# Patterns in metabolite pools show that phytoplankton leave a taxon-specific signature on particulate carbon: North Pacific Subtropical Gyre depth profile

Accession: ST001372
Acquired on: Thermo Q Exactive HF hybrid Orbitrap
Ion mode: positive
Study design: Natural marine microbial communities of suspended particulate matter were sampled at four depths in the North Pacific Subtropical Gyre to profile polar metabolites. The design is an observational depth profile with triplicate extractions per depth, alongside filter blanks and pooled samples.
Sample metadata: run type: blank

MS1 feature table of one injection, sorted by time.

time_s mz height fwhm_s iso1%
56 213.160 5.8e4 13 -
56 103.040 6.6e4 3 -
56 393.291 5.5e4 14 -
56 97.515 4.9e4 8 -
56 187.058 5.2e5 2 -
56 170.079 4.9e5 2 -
56 148.097 2.8e5 2 -
56 136.544 1.1e5 2 -
56 141.018 7.5e4 1 -
56 165.076 6.4e4 1 -
57 193.107 4.0e5 2 -
57 182.103 8.8e4 2 -
57 145.549 8.7e4 2 -
57 213.185 8.5e4 28 -
57 164.047 8.2e4 2 -
57 205.999 7.9e4 2 -
57 302.032 6.5e4 1 -
57 203.998 6.4e4 2 -
57 157.109 6.3e4 9 -
57 291.039 6.1e4 2 -
57 203.055 5.8e4 3 -
57 300.166 5.6e4 3 -
57 166.087 5.4e4 4 -
57 123.092 5.2e4 8 -
57 153.055 5.0e4 14 -
57 120.056 4.8e4 9 -
57 131.034 3.4e5 2 -
57 110.522 2.3e5 3 -
57 207.087 2.2e5 2 -
57 236.149 1.4e5 3 -
57 277.107 6.9e4 2 -
57 129.122 6.2e4 7 -
57 251.051 6.1e4 2 -
57 282.155 5.4e4 2 -
57 171.063 4.2e5 2 21
57 259.079 1.4e5 2 -
57 212.023 1.1e5 2 -
57 196.028 1.1e5 2 -
57 227.996 9.6e4 2 -
57 219.087 9.3e4 2 -
57 224.113 7.0e4 1 -
58 134.064 2.5e5 4 15
58 201.076 1.7e5 2 -
58 241.068 8.8e4 2 -
58 237.019 7.6e4 2 -
58 170.129 7.5e4 171 -
58 160.982 5.9e4 1 -
58 172.097 5.3e4 3 -
58 157.050 5.3e4 4 -
58 93.071 4.9e4 5 -
58 203.089 1.7e5 2 -
58 224.149 1.1e5 2 -
58 150.059 8.0e4 4 -
58 215.053 7.7e4 2 -
58 274.122 5.1e4 4 -
58 136.076 2.1e5 2 -
58 165.055 1.8e5 2 -
58 123.044 1.3e5 3 -
58 123.049 8.0e4 8 -
58 226.165 7.1e4 1 -
58 197.123 6.3e4 1 -
59 192.123 4.5e5 2 -
59 235.129 1.9e5 2 -
59 112.051 1.4e5 195 -
59 247.082 1.5e5 3 -
59 94.046 8.4e4 9 -
59 282.119 6.2e4 2 -
59 156.139 1.8e5 2 -
59 289.092 1.1e5 4 -
59 287.074 1.0e5 2 -
59 190.119 4.8e4 8 -
60 124.076 1.1e5 3 -
60 126.055 1.0e5 9 -
60 163.098 8.7e4 10 -
60 154.061 6.6e4 14 -
60 140.071 5.7e4 13 -
60 129.055 5.6e4 2 -
60 275.110 2.7e5 3 -
60 298.186 6.5e4 3 -
60 99.075 6.1e4 9 -
60 329.085 5.1e4 3 -
60 339.069 5.3e4 9 -
61 136.062 3.6e5 1 -
61 168.123 3.3e5 2 -
61 259.148 2.4e5 5 -
61 180.160 2.3e5 3 -
61 122.082 2.1e5 1 -
61 208.191 1.5e5 9 -
61 183.989 1.1e5 9 -
61 117.055 1.0e5 2 -
61 149.082 8.3e4 5 -
61 93.045 8.3e4 2 -
61 299.074 6.8e4 2 -
61 273.127 6.8e4 7 -
61 113.035 6.1e4 14 -
61 159.102 6.1e4 4 -
61 106.087 4.9e4 5 -
61 173.118 4.7e4 2 -
61 201.074 3.4e5 3 -
61 259.081 1.9e5 5 -
